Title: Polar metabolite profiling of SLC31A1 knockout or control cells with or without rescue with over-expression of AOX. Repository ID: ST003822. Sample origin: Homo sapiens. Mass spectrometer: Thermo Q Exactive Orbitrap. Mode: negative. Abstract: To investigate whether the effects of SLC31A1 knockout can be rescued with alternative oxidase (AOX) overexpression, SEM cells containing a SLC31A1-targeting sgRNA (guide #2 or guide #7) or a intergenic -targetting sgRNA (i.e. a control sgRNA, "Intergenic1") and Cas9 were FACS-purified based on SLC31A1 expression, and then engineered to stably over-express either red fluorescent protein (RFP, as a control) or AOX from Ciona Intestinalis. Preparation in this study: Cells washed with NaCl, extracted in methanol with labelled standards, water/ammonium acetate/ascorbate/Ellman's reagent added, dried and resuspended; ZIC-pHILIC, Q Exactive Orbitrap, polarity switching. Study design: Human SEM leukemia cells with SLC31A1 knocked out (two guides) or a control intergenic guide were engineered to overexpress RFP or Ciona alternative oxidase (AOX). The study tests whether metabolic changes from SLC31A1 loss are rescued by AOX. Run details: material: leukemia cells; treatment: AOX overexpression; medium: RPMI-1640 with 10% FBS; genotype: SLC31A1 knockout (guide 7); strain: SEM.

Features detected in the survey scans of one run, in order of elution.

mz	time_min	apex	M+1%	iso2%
112.004	11.11	7.7e4	-	-
233.155	11.11	6.9e4	-	-
425.035	11.13	4.5e5	-	-
149.009	11.13	7.8e5	-	-
112.988	11.13	4.8e5	-	-
146.046	11.13	4.8e5	-	-
364.992	11.13	4.5e5	12	-
138.986	11.13	4.4e5	-	-
291.017	11.13	4.0e5	-	-
135.035	11.13	3.8e5	-	-
190.036	11.13	3.7e5	-	-
391.033	11.13	3.7e5	-	-
135.025	11.13	3.6e5	-	-
295.031	11.13	3.1e5	-	-
350.976	11.13	3.1e5	-	-
130.015	11.13	2.9e5	-	-
184.986	11.13	2.7e5	-	-
177.029	11.13	2.7e5	-	-
119.035	11.13	2.6e5	-	-
135.056	11.13	2.4e5	-	-
121.003	11.13	2.0e5	-	-
153.990	11.13	1.9e5	-	-
363.069	11.13	1.8e5	-	-
351.057	11.13	1.8e5	-	-
161.026	11.13	1.5e5	-	-
503.055	11.13	1.5e5	-	-
303.017	11.13	1.3e5	-	-
172.958	11.13	1.2e5	-	-
118.994	11.13	1.2e5	-	-
320.063	11.13	1.0e5	-	-
292.068	11.13	9.6e4	-	-
319.012	11.13	8.8e4	-	-
525.054	11.13	8.0e4	-	-
135.045	11.13	7.8e4	-	-
233.011	11.13	7.8e4	-	-
419.085	11.13	7.7e4	18	-
157.014	11.13	7.7e4	-	-
139.994	11.13	7.7e4	-	-
427.053	11.13	7.6e4	-	-
602.988	11.13	7.3e4	-	-
294.084	11.13	7.1e4	-	-
338.074	11.13	7.1e4	-	-
263.022	11.16	3.0e5	-	-
235.046	11.16	1.9e5	-	-
78.959	11.16	1.8e5	-	-
111.020	11.16	1.7e5	-	-
335.062	11.16	1.6e5	-	-
73.030	11.16	1.3e5	-	-
365.018	11.16	1.3e5	-	-
87.045	11.16	9.4e4	-	-
121.041	11.16	8.1e4	-	-
290.021	11.16	7.9e4	-	-
153.020	11.16	7.9e4	-	-
395.064	11.16	7.2e4	-	-
114.056	11.16	6.9e4	-	-
135.025	11.18	3.3e5	-	-
523.074	11.18	1.3e5	-	-
610.037	11.18	1.1e5	-	-
404.029	11.18	8.8e4	-	-
397.064	11.18	7.1e4	-	-
402.012	11.20	1.2e6	11	-
114.020	11.21	1.1e5	-	-
119.035	11.21	1.1e5	-	-
189.021	11.21	1.0e5	-	-
441.090	11.21	7.4e4	-	-
427.074	11.23	6.7e4	-	-
265.057	11.23	2.7e5	-	-
257.982	11.23	2.4e5	-	-
477.070	11.23	2.1e5	-	-
241.036	11.23	1.4e5	-	-
422.039	11.23	1.4e5	-	-
495.044	11.23	1.3e5	-	-
541.086	11.23	1.2e5	-	-
231.051	11.23	1.1e5	-	-
390.037	11.23	9.6e4	-	-
439.074	11.23	8.7e4	-	-
392.016	11.23	6.9e4	-	-
555.067	11.23	6.8e4	-	-
519.100	11.23	6.7e4	-	-
483.044	11.25	3.2e5	-	-
365.037	11.25	1.9e5	16	-
285.026	11.26	7.1e5	12	-
365.036	11.26	2.1e5	14	-
197.913	11.26	1.2e5	-	-
482.048	11.26	1.1e5	-	-
135.945	11.26	6.7e4	-	-
197.978	11.28	3.0e5	-	-
337.047	11.28	2.2e5	-	-
291.053	11.28	1.9e5	-	-
395.027	11.28	1.2e5	-	-
166.055	11.28	9.7e4	-	-
179.020	11.28	8.6e4	-	-
152.036	11.28	8.4e4	-	-
112.004	11.28	7.0e4	-	-
100.988	11.31	4.4e5	-	-
108.004	11.31	3.5e5	-	-
425.072	11.31	1.3e5	-	-
439.054	11.31	1.2e5	-	-
198.061	11.31	1.2e5	-	-
197.999	11.31	1.1e5	-	-
